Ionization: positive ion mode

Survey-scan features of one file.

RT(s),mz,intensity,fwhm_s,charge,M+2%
66,182.190,9.5e4,82,-,-
85,909.545,1.1e5,11,1,-
86,840.573,2.8e5,17,1,-
86,90.065,1.7e5,5,-,-
86,814.559,1.5e5,11,1,-
86,577.519,1.1e5,18,-,-
86,884.542,5.8e4,6,-,-
88,812.544,4.1e5,15,1,-
88,869.372,4.1e5,9,1,25
88,885.367,3.4e5,11,-,-
88,902.575,3.2e5,14,1,-
88,762.528,2.8e5,17,1,72
88,836.543,2.6e5,15,1,-
88,886.404,2.3e5,11,1,-
88,625.519,1.4e5,18,1,-
88,84.395,1.4e5,9,-,-
88,886.556,1.1e5,20,-,-
88,885.547,1.1e5,12,-,-
88,603.534,1.0e5,21,-,-
88,876.558,9.6e4,12,-,-
88,774.541,8.8e4,23,-,-
88,660.555,8.2e4,17,-,-
88,100.509,8.1e4,11,-,-
89,838.560,3.9e5,15,1,-
89,351.243,3.7e5,9,3,-
89,788.543,3.7e5,12,1,-
89,663.453,3.3e5,12,1,-
89,680.479,2.2e5,14,1,-
89,257.519,2.0e5,17,-,-
89,882.600,2.0e5,12,-,-
89,654.331,1.9e5,12,1,-
89,442.290,1.7e5,11,-,-
89,722.510,1.7e5,17,-,-
89,824.651,1.6e5,23,1,-
89,880.585,1.4e5,14,-,-
89,758.221,1.4e5,14,-,-
89,294.861,1.4e5,17,-,-
89,759.221,1.3e5,11,-,-
89,190.050,1.3e5,29,-,-
89,743.577,1.2e5,17,-,-
89,520.509,1.2e5,20,-,-
89,786.524,1.2e5,6,-,-
89,846.598,1.1e5,8,-,-
89,263.935,1.1e5,11,-,-
89,605.550,1.1e5,21,-,-
89,776.231,1.1e5,8,-,-
89,85.505,9.2e4,17,-,-
89,703.214,9.0e4,12,-,-
89,87.286,8.8e4,9,-,-
89,81.617,7.4e4,18,-,-
89,83.617,7.0e4,33,-,-
89,85.509,6.0e4,9,-,-
89,866.586,5.8e4,6,-,-
91,87.511,4.8e5,17,-,-
91,804.552,4.6e5,20,1,-
91,774.635,3.5e5,18,1,-
91,684.202,3.4e5,11,1,49
91,820.620,3.3e5,15,1,-
91,822.601,3.1e5,15,1,-
91,822.634,3.0e5,17,1,-
91,742.536,2.7e5,23,1,-
91,748.524,2.4e5,12,1,-
91,716.522,2.3e5,23,1,-
91,538.520,2.3e5,17,1,-
91,449.337,2.2e5,14,-,-
91,778.536,2.1e5,18,1,-
91,78.174,2.1e5,6,-,-
91,730.572,2.0e5,15,-,-
91,87.398,2.0e5,24,-,-
91,85.398,1.9e5,15,-,-
91,740.558,1.9e5,20,1,-
91,526.362,1.8e5,15,2,-
91,728.521,1.8e5,29,1,-
91,554.176,1.8e5,11,-,-
91,610.183,1.8e5,8,-,-
91,89.840,1.6e5,20,-,-
91,628.194,1.6e5,11,1,38
91,764.558,1.6e5,17,1,-
91,85.394,1.5e5,11,-,-
91,820.582,1.5e5,18,1,-
91,674.286,1.5e5,15,-,-
91,884.613,1.4e5,18,-,-
91,263.684,1.4e5,17,-,-
91,86.950,1.4e5,21,-,-
91,760.525,1.3e5,20,-,-
91,702.213,1.2e5,17,3,-
91,85.174,1.2e5,14,-,-
91,886.628,1.2e5,14,-,-
91,878.568,1.2e5,11,-,-
91,555.177,1.1e5,9,-,-
91,223.064,1.1e5,15,-,-
91,86.727,1.1e5,11,-,-
91,92.732,1.1e5,15,-,-
91,760.220,1.0e5,12,-,-
91,776.552,1.0e5,17,-,-
91,92.508,1.0e5,14,-,-
91,389.111,9.5e4,14,-,-
91,860.543,9.4e4,29,-,-
91,752.521,8.8e4,27,-,-
91,806.603,8.4e4,12,-,-
